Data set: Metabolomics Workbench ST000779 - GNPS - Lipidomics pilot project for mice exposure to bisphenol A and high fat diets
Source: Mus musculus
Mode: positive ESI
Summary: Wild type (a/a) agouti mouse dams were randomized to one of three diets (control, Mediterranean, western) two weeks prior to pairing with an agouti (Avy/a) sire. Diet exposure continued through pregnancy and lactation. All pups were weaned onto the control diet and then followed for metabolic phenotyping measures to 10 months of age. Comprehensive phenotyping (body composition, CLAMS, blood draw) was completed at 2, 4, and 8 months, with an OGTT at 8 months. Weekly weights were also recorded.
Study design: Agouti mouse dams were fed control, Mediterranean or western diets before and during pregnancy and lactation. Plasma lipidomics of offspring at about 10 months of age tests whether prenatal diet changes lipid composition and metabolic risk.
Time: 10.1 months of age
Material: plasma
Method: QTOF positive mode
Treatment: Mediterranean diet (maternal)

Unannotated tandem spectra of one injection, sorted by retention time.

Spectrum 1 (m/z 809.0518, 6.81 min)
major (> 10 %): 146.981; 184.073; 520.508; 603.535; 625.513; 749.506; 786.598; 787.601
minor (≤ 10 %): 264.268; 626.524; 750.513; 788.600; 806.022

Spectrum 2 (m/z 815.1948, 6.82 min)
major (> 10 %): 184.073; 810.601
minor (≤ 10 %): 185.075; 186.077; 506.361; 524.369; 526.328

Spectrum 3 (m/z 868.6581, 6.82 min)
major (> 10 %): 184.073; 810.600; 814.612; 815.617; 868.651

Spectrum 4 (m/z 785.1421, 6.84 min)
major (> 10 %): 184.073
minor (≤ 10 %): 185.077; 186.082

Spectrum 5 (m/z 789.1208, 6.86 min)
major (> 10 %): 184.074; 185.077; 186.079
minor (≤ 10 %): 786.112; 787.605

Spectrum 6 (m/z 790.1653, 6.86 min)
major (> 10 %): 184.074; 185.077; 186.079; 788.609
minor (≤ 10 %): 187.082; 787.112

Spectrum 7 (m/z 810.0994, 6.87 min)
major (> 10 %): 184.075; 789.611
minor (≤ 10 %): 626.520; 750.511; 786.600; 790.614; 808.039; 808.586

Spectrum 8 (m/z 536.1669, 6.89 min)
major (> 10 %): 281.052; 299.062; 405.373; 415.037; 503.113; 519.140; 536.167
minor (≤ 10 %): 147.066; 149.045; 167.057; 195.035; 195.136; 209.151; 221.086; 223.063; 237.187; 239.094; 265.214; 283.033; 326.968; 341.020; 344.977; 359.031

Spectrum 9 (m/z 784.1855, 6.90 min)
major (> 10 %): 184.074; 774.599

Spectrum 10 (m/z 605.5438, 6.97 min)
major (> 10 %): 195.036; 371.057; 605.546
minor (≤ 10 %): 217.019; 329.007; 389.066

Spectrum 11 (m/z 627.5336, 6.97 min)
major (> 10 %): 195.037; 371.054; 605.549; 627.533
minor (≤ 10 %): 203.178; 217.018; 267.268; 329.010; 341.306; 389.067; 411.051

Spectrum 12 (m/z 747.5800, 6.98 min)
major (> 10 %): 184.074; 603.535; 744.561
minor (≤ 10 %): 185.076; 605.542; 606.544

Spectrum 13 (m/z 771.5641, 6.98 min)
major (> 10 %): 341.306; 627.535; 630.549; 768.557
minor (≤ 10 %): 184.073; 709.513; 747.617

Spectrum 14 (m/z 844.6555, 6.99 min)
major (> 10 %): 184.074; 786.601; 794.592; 820.619
minor (≤ 10 %): 627.534; 653.551

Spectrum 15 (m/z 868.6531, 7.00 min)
major (> 10 %): 184.074; 786.599; 810.602; 848.617; 862.633; 868.653
minor (≤ 10 %): 820.614; 844.625; 844.652

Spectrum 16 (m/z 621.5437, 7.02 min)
major (> 10 %): 195.035; 217.018; 621.546
minor (≤ 10 %): 151.112; 223.051; 237.084; 253.254; 267.262; 281.247; 299.258; 411.048; 433.163; 453.128; 509.181; 565.250; 619.588; 619.628

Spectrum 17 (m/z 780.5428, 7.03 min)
major (> 10 %): 364.263; 389.305; 611.541; 621.545; 752.557; 780.553
minor (≤ 10 %): 184.071; 639.565

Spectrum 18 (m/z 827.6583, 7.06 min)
major (> 10 %): 184.074; 824.620
minor (≤ 10 %): 800.619

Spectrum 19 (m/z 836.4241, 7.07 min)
major (> 10 %): 184.073; 833.972
minor (≤ 10 %): 86.098; 125.001; 184.858; 184.968; 506.361; 524.371; 552.346; 653.550; 824.623; 827.650

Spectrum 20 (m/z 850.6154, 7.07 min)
major (> 10 %): 184.074; 836.620
minor (≤ 10 %): 506.365; 524.368; 653.546; 791.505

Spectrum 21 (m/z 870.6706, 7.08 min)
major (> 10 %): 184.074; 812.617; 850.607; 870.671
minor (≤ 10 %): 836.616

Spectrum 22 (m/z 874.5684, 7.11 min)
major (> 10 %): 675.533; 799.525; 858.599; 874.570
minor (≤ 10 %): 653.550; 800.618; 815.499

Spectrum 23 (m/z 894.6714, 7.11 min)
major (> 10 %): 184.073; 836.616; 858.597; 894.669
minor (≤ 10 %): 675.530; 799.524; 874.569

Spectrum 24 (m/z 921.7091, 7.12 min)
major (> 10 %): 836.616; 894.671; 921.706
minor (≤ 10 %): 184.073; 858.597; 863.631

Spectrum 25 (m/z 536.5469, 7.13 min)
major (> 10 %): 264.270; 265.273; 266.275; 283.282; 518.520
minor (≤ 10 %): 252.266; 253.272; 254.275; 270.282; 272.291; 282.276; 284.285; 503.117; 506.516; 534.851

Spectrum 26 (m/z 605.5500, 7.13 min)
major (> 10 %): 536.530; 574.515; 605.551
minor (≤ 10 %): 264.271; 265.273; 266.274

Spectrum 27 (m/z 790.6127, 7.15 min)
major (> 10 %): 184.073; 385.274; 392.292; 776.560; 790.619
minor (≤ 10 %): 185.076; 186.077; 294.315; 508.281; 635.538; 764.610

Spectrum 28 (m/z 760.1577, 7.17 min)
major (> 10 %): 184.073
minor (≤ 10 %): 185.076

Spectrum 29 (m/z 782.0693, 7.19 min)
major (> 10 %): 184.073; 629.548; 640.564; 765.610; 770.598
minor (≤ 10 %): 638.566

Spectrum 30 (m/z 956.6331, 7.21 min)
major (> 10 %): 184.074; 762.601; 785.653; 803.629; 956.628
minor (≤ 10 %): 785.596

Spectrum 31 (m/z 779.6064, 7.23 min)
major (> 10 %): 637.556; 638.558

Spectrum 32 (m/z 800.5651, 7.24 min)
major (> 10 %): 184.073; 796.622
minor (≤ 10 %): 757.513; 788.617; 789.621

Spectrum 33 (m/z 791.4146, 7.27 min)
major (> 10 %): 184.074; 185.077; 186.078; 773.624
minor (≤ 10 %): 752.558; 789.123

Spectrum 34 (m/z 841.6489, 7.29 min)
major (> 10 %): 184.074; 838.630; 841.641
minor (≤ 10 %): 185.076; 186.078

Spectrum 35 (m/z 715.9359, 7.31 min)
major (> 10 %): 223.054; 271.206; 279.113; 297.124; 321.210; 335.182; 335.259; 337.274; 339.221; 339.289; 343.086; 506.361; 599.504; 605.315; 617.515; 621.307; 621.547; 634.539
minor (≤ 10 %): 189.164; 241.063; 241.076; 243.209; 245.228; 261.225; 263.240; 281.130; 311.264; 361.102; 417.156; 437.136; 445.022; 493.192; 509.180; 605.351; 617.557; 634.602

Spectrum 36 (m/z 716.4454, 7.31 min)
major (> 10 %): 279.114; 321.210; 337.275; 339.220; 339.294; 506.362; 507.369; 599.501; 605.315; 617.514; 634.537
minor (≤ 10 %): 184.073; 261.222; 271.208; 295.155; 311.261; 319.198; 322.215; 323.230; 335.257; 341.232; 343.083; 361.098; 445.016; 493.182; 504.343; 549.265; 575.511; 599.459; 603.020; 617.540; 621.309; 621.541; 634.408; 634.477; 634.592

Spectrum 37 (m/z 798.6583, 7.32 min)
major (> 10 %): 613.556; 754.576
minor (≤ 10 %): 184.073; 657.572

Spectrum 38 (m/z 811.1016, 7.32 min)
major (> 10 %): 184.073; 605.549; 613.554; 627.533; 751.524; 788.617; 798.627; 799.643
minor (≤ 10 %): 146.982; 617.178; 628.535; 752.526; 754.578; 808.034

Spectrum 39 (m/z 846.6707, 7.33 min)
major (> 10 %): 788.615; 833.648; 846.668
minor (≤ 10 %): 184.073; 650.588; 774.574; 810.596

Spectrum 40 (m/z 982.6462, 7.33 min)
major (> 10 %): 788.615; 864.646; 982.646
minor (≤ 10 %): 184.073
